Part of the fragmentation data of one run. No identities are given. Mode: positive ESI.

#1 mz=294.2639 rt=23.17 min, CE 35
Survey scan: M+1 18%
strong (>30%): 248.9744
medium (5-30%): 250.0348
weak (<5%): 173.1086

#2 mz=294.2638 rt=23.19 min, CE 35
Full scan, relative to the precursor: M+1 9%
strong (>30%): 249.0596
medium (5-30%): 250.1071
weak (<5%): 173.0816

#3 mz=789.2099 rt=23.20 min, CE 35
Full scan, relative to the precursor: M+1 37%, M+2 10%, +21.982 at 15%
strong (>30%): 303.0782 465.0691 626.8964
weak (<5%): 447.1538 497.1835 624.1558 625.0269

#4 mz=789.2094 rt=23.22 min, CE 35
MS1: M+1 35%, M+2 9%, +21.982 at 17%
strong (>30%): 303.0472 464.9515 626.9099
weak (<5%): 625.0299

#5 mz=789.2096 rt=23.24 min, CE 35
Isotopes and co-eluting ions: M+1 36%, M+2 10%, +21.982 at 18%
strong (>30%): 303.0884 464.9610 626.8800
weak (<5%): 447.1980 624.2115 625.0780

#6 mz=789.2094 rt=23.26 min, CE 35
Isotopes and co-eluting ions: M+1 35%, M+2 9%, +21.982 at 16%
strong (>30%): 303.0630 464.9853 626.8978
weak (<5%): 447.0592 625.0677

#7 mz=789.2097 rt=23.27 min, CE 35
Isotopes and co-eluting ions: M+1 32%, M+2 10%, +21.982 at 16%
strong (>30%): 303.1386 465.1120 626.8885
weak (<5%): 625.0189

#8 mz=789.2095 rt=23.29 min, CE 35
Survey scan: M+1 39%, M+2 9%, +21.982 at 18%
strong (>30%): 303.1038 465.0011 626.9025
weak (<5%): 345.2175 447.0663 496.2194 625.0046

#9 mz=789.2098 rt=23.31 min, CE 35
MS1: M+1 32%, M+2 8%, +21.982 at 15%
strong (>30%): 303.0864 464.9772 626.8651
weak (<5%): 345.2211 497.0208 625.0188

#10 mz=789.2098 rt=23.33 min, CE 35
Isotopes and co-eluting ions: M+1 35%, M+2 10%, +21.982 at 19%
strong (>30%): 303.0360 464.9372 627.0115
medium (5-30%): 626.3828
weak (<5%): 495.0983 625.1173

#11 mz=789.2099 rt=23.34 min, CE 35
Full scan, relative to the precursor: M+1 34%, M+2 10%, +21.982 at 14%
strong (>30%): 303.0923 464.9826 626.8751
weak (<5%): 496.2801 625.1378

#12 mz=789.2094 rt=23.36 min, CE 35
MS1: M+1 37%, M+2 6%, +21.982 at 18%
strong (>30%): 303.0077 465.0451 626.9557
weak (<5%): 447.1074 495.0132 496.1159 497.0351 625.0705 770.6899

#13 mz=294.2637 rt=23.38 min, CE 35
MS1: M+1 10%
strong (>30%): 249.0547
weak (<5%): 172.9870 250.0878

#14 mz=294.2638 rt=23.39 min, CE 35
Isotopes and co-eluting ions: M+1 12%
strong (>30%): 248.9831
medium (5-30%): 249.9824
weak (<5%): 173.1233

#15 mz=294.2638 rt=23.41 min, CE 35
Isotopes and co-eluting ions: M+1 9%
strong (>30%): 249.0216
medium (5-30%): 250.0150
weak (<5%): 173.0015

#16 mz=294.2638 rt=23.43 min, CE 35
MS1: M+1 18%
strong (>30%): 249.0425
medium (5-30%): 250.0800
weak (<5%): 173.0403

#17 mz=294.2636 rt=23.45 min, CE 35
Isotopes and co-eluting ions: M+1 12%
strong (>30%): 249.0352
medium (5-30%): 250.0231
weak (<5%): 172.9286

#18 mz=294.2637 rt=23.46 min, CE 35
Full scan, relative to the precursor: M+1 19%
strong (>30%): 249.0566
medium (5-30%): 250.1844
weak (<5%): 173.0997

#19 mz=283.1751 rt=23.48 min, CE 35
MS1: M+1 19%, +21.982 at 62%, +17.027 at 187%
strong (>30%): 89.0349 133.0269 177.0042 239.0576
medium (5-30%): 195.1825
weak (<5%): 134.0022 178.1212 221.0826 240.1802 264.9914

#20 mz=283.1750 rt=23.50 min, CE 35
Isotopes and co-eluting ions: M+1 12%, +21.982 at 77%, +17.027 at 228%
strong (>30%): 88.9797 133.0712 177.0247 239.1305
medium (5-30%): 195.2122 221.1799 265.1628
weak (<5%): 134.1270 178.1136 257.2411

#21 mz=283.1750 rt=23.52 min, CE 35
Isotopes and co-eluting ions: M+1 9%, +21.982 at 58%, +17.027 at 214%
strong (>30%): 89.0793 133.0329 176.9817 239.0964
medium (5-30%): 134.0901 178.0471 195.1797 221.1111 264.9913
weak (<5%): 90.1007

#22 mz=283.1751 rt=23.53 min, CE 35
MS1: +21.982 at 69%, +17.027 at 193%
strong (>30%): 88.9663 133.0088 176.9855 239.2065
medium (5-30%): 134.0695 178.0901 195.1224 220.9739 265.0053
weak (<5%): 90.0831

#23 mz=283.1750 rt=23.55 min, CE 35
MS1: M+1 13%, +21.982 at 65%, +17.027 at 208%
strong (>30%): 89.0267 133.0656 177.0370 239.1108
medium (5-30%): 195.1356 220.9997 265.0753
weak (<5%): 134.1069 151.0909 178.0341

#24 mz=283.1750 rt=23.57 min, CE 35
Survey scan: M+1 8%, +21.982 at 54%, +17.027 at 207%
strong (>30%): 88.9838 133.0898 176.9740 239.1298
medium (5-30%): 133.9998 178.1368 195.1399 221.0010
weak (<5%): 89.9469 265.1483

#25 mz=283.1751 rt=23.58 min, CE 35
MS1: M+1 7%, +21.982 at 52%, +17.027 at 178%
strong (>30%): 89.0891 132.9665 176.9567 239.1993
medium (5-30%): 134.1178 178.1174 195.1538 221.2491 264.8948
weak (<5%): 240.2052

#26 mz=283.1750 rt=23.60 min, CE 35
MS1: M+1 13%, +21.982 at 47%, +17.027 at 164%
strong (>30%): 88.9753 133.0695 176.9902 239.1245
medium (5-30%): 134.0377 195.2017 221.0797
weak (<5%): 90.0891 177.9099 265.1036

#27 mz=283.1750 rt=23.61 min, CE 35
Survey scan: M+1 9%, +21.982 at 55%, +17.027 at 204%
strong (>30%): 89.0641 132.9919 177.0569 239.1015
medium (5-30%): 195.1889 265.1390
weak (<5%): 90.0825 134.0895 178.0946 221.1055

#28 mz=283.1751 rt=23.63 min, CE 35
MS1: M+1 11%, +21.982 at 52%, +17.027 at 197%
strong (>30%): 89.0333 133.0554 177.0547 239.2161
medium (5-30%): 134.0822 178.0427 195.0585 220.9836
weak (<5%): 151.1129 265.0574

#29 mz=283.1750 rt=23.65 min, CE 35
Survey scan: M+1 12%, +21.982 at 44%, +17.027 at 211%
strong (>30%): 89.0707 133.0196 176.9732 239.1606
medium (5-30%): 134.0779 178.1274 195.2369 221.0094 265.0294
weak (<5%): 90.0550

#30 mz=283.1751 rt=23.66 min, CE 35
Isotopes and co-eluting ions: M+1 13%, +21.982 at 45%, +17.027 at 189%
strong (>30%): 89.0799 133.0576 177.0396 239.1676
medium (5-30%): 195.0819 220.9984 265.0505
weak (<5%): 134.1752 178.2039 196.1947

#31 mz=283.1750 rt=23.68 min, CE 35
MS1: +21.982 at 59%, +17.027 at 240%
strong (>30%): 89.0698 132.9898 177.1159 239.1087
medium (5-30%): 178.1984 195.1365 221.1329
weak (<5%): 134.0229 151.0284 265.1906

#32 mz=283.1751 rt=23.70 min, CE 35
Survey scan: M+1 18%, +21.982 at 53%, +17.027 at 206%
strong (>30%): 88.9979 132.9964 176.9690 239.0707
medium (5-30%): 195.1602 265.1384
weak (<5%): 90.0472 134.0825 178.1416 221.2112

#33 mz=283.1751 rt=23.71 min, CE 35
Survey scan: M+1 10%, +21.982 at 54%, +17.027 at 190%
strong (>30%): 89.1107 133.1500 177.0498 239.1281
medium (5-30%): 195.1427 221.0988 265.1602
weak (<5%): 134.0783 178.1396 196.1925

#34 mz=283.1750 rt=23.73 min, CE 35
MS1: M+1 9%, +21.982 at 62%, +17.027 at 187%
strong (>30%): 89.0750 133.0191 176.9740 239.1146
medium (5-30%): 178.1031 195.0892 221.0468 265.0147
weak (<5%): 134.1114 240.2601

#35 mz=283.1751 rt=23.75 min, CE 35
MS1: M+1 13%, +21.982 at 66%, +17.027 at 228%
strong (>30%): 89.0422 133.0421 177.0876 239.0645
medium (5-30%): 178.1953 195.2122 221.0111
weak (<5%): 134.1552 151.1592 265.2007

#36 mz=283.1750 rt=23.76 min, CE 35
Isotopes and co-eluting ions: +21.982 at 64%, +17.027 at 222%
strong (>30%): 89.0962 133.0367 176.9433 239.2308
medium (5-30%): 134.0975 195.1326 221.0849 264.9467
weak (<5%): 178.0688 257.0532

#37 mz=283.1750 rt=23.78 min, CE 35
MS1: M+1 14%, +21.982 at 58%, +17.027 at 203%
strong (>30%): 88.9926 133.0379 177.1263 239.1427
medium (5-30%): 134.0480 178.1008 195.0857 221.1558 265.0378
weak (<5%): 196.1614

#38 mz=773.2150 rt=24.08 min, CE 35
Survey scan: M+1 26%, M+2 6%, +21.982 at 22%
strong (>30%): 287.0948 449.0745 610.9521
medium (5-30%): 448.3654 610.2177
weak (<5%): 287.7279 353.1640 430.3148 431.0521 635.0614

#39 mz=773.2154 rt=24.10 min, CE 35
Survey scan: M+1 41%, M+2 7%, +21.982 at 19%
strong (>30%): 287.0956 449.0569 610.9932
medium (5-30%): 448.2474 610.3242
weak (<5%): 431.0446 491.0090 635.0651

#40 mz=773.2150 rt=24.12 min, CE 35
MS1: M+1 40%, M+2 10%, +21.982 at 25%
strong (>30%): 287.0816 449.0668 610.9899
medium (5-30%): 448.3870 610.2042
weak (<5%): 329.1643 593.2241

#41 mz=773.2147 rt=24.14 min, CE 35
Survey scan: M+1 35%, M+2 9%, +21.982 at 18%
strong (>30%): 287.0893 449.0849 610.9756
medium (5-30%): 448.4068 610.2212
weak (<5%): 431.1655

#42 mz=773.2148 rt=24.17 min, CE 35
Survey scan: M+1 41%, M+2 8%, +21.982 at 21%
strong (>30%): 287.0458 449.0688 610.4427 611.0465
medium (5-30%): 448.3965
weak (<5%): 329.2332 386.1729 431.0682 593.0087

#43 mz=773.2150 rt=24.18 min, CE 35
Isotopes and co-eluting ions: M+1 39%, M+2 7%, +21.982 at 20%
strong (>30%): 287.0449 449.1237 610.8256
medium (5-30%): 448.2354
weak (<5%): 635.3800

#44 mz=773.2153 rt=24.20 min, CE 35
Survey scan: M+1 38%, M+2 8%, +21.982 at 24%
strong (>30%): 287.0852 449.1315 610.9946
medium (5-30%): 448.2402 610.1459
weak (<5%): 431.1390 635.3197

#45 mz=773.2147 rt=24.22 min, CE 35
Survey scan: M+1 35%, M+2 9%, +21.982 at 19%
strong (>30%): 287.0483 449.0477 610.9945
medium (5-30%): 448.2034 610.3514
weak (<5%): 431.0216 635.1031 636.2512 741.2872

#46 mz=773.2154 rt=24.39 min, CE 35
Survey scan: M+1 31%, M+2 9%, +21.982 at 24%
strong (>30%): 287.0465 449.1260 610.9521
weak (<5%): 609.7765

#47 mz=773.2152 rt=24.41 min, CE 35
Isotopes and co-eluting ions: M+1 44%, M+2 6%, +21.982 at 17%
strong (>30%): 287.1208 449.1058 610.8962
weak (<5%): 431.0858 610.2642

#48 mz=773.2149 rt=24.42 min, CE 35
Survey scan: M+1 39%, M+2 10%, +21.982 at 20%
strong (>30%): 287.0552 449.0284 610.9481

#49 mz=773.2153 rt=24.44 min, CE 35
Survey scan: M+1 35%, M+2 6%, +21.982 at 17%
strong (>30%): 287.1027 448.9882 610.9386

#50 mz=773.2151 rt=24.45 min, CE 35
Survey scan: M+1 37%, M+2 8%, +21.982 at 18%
strong (>30%): 287.0843 449.0440 610.9026

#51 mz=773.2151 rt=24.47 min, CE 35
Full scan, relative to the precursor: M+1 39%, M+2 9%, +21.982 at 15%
strong (>30%): 287.1264 449.0408 610.9371
weak (<5%): 610.3344

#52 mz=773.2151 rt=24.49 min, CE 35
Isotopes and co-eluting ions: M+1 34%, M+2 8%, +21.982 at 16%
strong (>30%): 287.1137 449.0305 610.8838

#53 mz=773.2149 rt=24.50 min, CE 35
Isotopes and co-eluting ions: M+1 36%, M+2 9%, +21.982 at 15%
strong (>30%): 287.0829 448.9900 610.8563

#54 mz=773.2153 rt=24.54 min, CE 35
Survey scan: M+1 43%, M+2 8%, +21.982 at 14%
strong (>30%): 287.0776 448.9686 610.9230
medium (5-30%): 610.2687

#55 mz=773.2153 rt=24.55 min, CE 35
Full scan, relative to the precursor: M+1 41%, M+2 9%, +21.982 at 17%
strong (>30%): 287.0531 448.9568 611.0863
medium (5-30%): 610.3242
weak (<5%): 431.2613 635.1013 636.2697

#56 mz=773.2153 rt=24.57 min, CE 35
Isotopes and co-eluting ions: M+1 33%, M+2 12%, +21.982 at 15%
strong (>30%): 287.0525 449.0102 611.0409
medium (5-30%): 448.3345 610.1997
weak (<5%): 431.0682 635.2579

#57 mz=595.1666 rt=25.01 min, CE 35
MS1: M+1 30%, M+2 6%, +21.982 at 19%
strong (>30%): 433.1694
medium (5-30%): 434.1660
weak (<5%): 415.2316 576.8270

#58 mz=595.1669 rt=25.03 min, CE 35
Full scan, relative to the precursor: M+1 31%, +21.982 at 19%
strong (>30%): 433.1082
medium (5-30%): 434.0913
weak (<5%): 576.9592

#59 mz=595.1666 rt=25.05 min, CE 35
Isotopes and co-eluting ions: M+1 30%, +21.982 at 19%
strong (>30%): 433.1233
medium (5-30%): 434.1898

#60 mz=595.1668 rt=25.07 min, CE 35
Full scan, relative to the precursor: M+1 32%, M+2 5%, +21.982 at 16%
strong (>30%): 433.1664
medium (5-30%): 434.1490
weak (<5%): 415.1161

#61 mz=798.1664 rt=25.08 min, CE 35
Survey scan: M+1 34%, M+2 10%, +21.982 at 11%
strong (>30%): 319.0312 506.9347 780.0787
medium (5-30%): 348.9585 508.0400 618.0774 635.8693 668.9569 709.0804 781.0909

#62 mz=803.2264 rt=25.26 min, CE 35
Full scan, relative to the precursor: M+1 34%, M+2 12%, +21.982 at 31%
strong (>30%): 317.0842 478.9074 640.9151
medium (5-30%): 302.2119 784.0763
weak (<5%): 285.2377 669.1750 755.8093 757.3673 785.1492

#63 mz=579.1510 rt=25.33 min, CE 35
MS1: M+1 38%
strong (>30%): 289.0213 291.0279 409.1243 427.0153
medium (5-30%): 247.1025 300.9966 410.0915 411.1143 415.1883 427.9933

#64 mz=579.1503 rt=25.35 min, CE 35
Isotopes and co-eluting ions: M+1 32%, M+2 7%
strong (>30%): 289.0446 291.0902 409.0352 427.0034
medium (5-30%): 247.0897 271.0199 301.0383 410.0485 411.1936 427.9992

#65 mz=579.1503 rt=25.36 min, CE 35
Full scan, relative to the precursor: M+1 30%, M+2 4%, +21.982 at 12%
strong (>30%): 291.0621 409.1123 427.0322
medium (5-30%): 247.1487 275.1970 289.0476 301.0482 410.1075 411.1393 428.1112

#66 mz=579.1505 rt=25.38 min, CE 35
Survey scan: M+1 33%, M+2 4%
strong (>30%): 291.0960 409.0172 427.0075
medium (5-30%): 247.1689 271.1361 275.1887 289.0598 301.1032 410.0834 428.1342

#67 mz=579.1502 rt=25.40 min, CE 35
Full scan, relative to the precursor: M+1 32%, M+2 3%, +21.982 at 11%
strong (>30%): 291.0849 409.0562 426.9996
medium (5-30%): 247.1046 271.0776 289.0304 301.0502 410.0249 411.0938 428.1020

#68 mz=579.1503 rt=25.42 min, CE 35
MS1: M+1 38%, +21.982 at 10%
strong (>30%): 291.1084 409.0905 427.0160
medium (5-30%): 247.1378 275.1171 289.0759 301.1131 410.1200 411.0912 428.0182

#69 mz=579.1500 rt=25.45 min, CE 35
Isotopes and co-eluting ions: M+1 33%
strong (>30%): 291.0291 409.0757 426.9937
medium (5-30%): 247.1757 289.0462 301.0807 410.1010 411.0741 415.0885 428.0500

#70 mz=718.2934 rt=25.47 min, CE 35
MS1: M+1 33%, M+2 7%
strong (>30%): 311.0340 323.0894 340.9703 520.8787
medium (5-30%): 279.2521 291.2423 358.8333 520.2681
weak (<5%): 251.3115 503.2260

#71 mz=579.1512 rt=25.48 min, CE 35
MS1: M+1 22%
strong (>30%): 288.9767 291.0883 409.0395 415.1104 426.9576
medium (5-30%): 247.0270 300.9654 416.1264 417.2101 428.0578

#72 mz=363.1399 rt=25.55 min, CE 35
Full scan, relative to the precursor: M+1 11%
strong (>30%): 346.0184
medium (5-30%): 183.0070 230.9359 248.8503 308.9988 327.8271 347.1566
weak (<5%): 165.0017 184.1187 309.8320

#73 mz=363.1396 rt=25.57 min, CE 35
strong (>30%): 346.1488
medium (5-30%): 183.0118 230.8736 248.9970 327.8822 344.7303 347.2135
weak (<5%): 165.2121 184.0278 309.0214

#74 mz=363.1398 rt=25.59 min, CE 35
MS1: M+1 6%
strong (>30%): 346.0618
medium (5-30%): 182.9943 230.9153 248.9078 309.0220 327.8639 347.1750
weak (<5%): 165.0751 248.2978 310.0226

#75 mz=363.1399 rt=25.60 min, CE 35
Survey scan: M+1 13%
strong (>30%): 346.0710
medium (5-30%): 183.0058 230.8784 248.7991 327.8560 347.0438
weak (<5%): 127.0591 137.1288 165.1242 309.0975

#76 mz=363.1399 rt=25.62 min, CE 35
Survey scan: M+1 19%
strong (>30%): 346.1350
medium (5-30%): 182.9868 230.8745 248.9430 327.8332 347.1665
weak (<5%): 126.8885 309.0403 309.8504 344.8716

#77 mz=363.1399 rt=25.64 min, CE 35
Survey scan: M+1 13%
strong (>30%): 346.0680
medium (5-30%): 183.0200 230.9276 248.9033 327.8817
weak (<5%): 126.9997 308.9533 309.8026 344.8578 347.1455

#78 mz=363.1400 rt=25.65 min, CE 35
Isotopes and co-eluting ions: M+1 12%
strong (>30%): 346.0734
medium (5-30%): 230.9233 248.8361 327.8654 347.1122
weak (<5%): 127.0252 183.0038 308.9202 309.8557 344.7833

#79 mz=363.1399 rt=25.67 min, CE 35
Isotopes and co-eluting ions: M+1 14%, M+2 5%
strong (>30%): 346.0576
medium (5-30%): 182.9444 230.8719 248.7900 327.8624 347.1285
weak (<5%): 126.9905 309.0203 309.8187 344.6547

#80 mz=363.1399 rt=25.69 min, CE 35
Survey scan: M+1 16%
strong (>30%): 346.1036
medium (5-30%): 230.8437 248.8392 347.1104
weak (<5%): 126.9722 182.9851 309.0806 309.7292 327.8667 344.7777

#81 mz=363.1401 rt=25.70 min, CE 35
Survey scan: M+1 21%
strong (>30%): 346.0636
medium (5-30%): 230.8275 248.9683 327.8141 347.1164
weak (<5%): 127.0322 144.9214 183.0260 248.3103 309.2375

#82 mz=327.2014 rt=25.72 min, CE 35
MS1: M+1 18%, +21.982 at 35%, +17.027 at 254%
strong (>30%): 133.0269 177.0094 283.1603
medium (5-30%): 220.9727 239.1035 309.0604
weak (<5%): 134.0912 178.1042 221.9737 264.8975

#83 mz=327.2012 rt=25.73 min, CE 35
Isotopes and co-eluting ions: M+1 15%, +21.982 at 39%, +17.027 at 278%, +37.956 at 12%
strong (>30%): 132.9895 177.0168 283.1052
medium (5-30%): 134.0319 221.0406 239.1342 308.9965
weak (<5%): 178.0216 264.9666 284.1108

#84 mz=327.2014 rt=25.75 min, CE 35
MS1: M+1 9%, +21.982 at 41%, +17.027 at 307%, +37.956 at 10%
strong (>30%): 133.0270 177.1061 283.1897
medium (5-30%): 221.0252 239.1767 309.0131
weak (<5%): 134.1151 195.1137 240.1691 265.0579

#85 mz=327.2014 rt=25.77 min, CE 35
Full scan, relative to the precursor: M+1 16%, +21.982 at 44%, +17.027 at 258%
strong (>30%): 133.0105 176.9392 283.1346
medium (5-30%): 221.0598 239.2052 309.1437
weak (<5%): 134.1095 178.0798 240.1379 265.0668

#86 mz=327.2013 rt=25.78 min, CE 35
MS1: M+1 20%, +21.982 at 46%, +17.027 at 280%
strong (>30%): 133.0137 177.1521 283.0541
medium (5-30%): 220.9945 239.1924 309.0608
weak (<5%): 134.1559 195.1783 240.1961 265.1153

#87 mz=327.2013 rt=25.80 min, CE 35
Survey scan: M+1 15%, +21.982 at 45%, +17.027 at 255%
strong (>30%): 133.0112 176.9858 283.1057
medium (5-30%): 134.0820 221.0346 239.2194 309.1545
weak (<5%): 178.0840 195.2456 265.2071

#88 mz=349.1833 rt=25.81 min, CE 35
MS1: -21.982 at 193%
strong (>30%): 303.1462 305.1608 306.2697 330.0283 331.0551 332.1279
medium (5-30%): 261.1316 267.0139 304.0088 332.7642

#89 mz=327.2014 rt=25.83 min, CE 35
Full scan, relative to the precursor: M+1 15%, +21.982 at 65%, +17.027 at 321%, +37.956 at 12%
strong (>30%): 132.9880 177.1381 283.0631
medium (5-30%): 221.1183 239.0649 309.1783
weak (<5%): 134.0890 178.0798 195.0705 284.1609

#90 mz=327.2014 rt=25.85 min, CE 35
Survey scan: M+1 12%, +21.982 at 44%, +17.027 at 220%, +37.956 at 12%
strong (>30%): 132.9915 177.0682 283.1783
medium (5-30%): 220.9926 239.1396 309.1704
weak (<5%): 134.0588 195.1514 265.1321 284.3399

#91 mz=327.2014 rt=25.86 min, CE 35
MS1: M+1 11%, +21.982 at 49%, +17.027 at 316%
strong (>30%): 133.1521 177.0139 283.1272
medium (5-30%): 221.1304 239.1500 309.0090
weak (<5%): 134.1264 175.0879 195.1217 265.0967

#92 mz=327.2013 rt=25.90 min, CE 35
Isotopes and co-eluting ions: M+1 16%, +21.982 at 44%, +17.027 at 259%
strong (>30%): 133.0108 177.0175 283.0996
medium (5-30%): 221.0224 239.0704 308.9223
weak (<5%): 134.0670 195.1278 250.9666 265.0828

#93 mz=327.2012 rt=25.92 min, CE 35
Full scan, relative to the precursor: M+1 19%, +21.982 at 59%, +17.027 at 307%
strong (>30%): 133.1551 283.1429
medium (5-30%): 177.0695 220.9940 239.1837 309.1620
weak (<5%): 178.0958 250.9488 265.0537 284.2223

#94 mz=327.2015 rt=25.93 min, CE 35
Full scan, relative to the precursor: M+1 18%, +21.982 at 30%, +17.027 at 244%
strong (>30%): 133.0371 283.2274
medium (5-30%): 177.0726 220.9787 239.1169 309.1880
weak (<5%): 134.1176 178.0410 265.1186 284.1437

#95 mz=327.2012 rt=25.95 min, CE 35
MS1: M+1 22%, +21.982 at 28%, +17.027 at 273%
strong (>30%): 133.0718 283.1165
medium (5-30%): 176.9640 221.1486 239.1050 309.1043
weak (<5%): 134.0014 251.0045 264.8399 284.1655

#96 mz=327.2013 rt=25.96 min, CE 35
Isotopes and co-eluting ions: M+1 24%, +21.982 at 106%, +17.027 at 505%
strong (>30%): 132.9750 283.1592
medium (5-30%): 177.0588 220.9953 239.1951 309.0786
weak (<5%): 134.1147 250.9711 265.0077 285.2395

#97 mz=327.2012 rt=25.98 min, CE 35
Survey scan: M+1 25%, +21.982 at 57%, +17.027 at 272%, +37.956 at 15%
strong (>30%): 132.9861 283.0887
medium (5-30%): 177.0368 221.0959 239.1026 309.0139
weak (<5%): 134.1368 195.1629 222.2286 265.0665

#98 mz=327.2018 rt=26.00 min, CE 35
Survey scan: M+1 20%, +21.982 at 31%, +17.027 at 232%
strong (>30%): 133.0457 283.0935
medium (5-30%): 176.9746 220.9918 239.0357
weak (<5%): 134.1124 178.0933 264.9951 285.3088 309.1708

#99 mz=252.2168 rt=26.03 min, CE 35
strong (>30%): 207.0820
medium (5-30%): 208.1862 233.0534 234.1117
weak (<5%): 172.9916 175.1572 197.0438 211.0653 230.9743 235.1275

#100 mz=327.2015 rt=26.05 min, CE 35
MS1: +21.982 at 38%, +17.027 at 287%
strong (>30%): 133.0711 283.0860
medium (5-30%): 177.0289 221.1174 239.1645
weak (<5%): 134.0820 195.1439 250.9352 265.0587 309.0393

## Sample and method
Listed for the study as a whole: Lotus japonicus, blank sample
Acquired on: LTQ-FT (Thermo Fisher Scientific)
This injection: ecotype: MG-20; organism: Lotus japonicus; tissue: flower
Title: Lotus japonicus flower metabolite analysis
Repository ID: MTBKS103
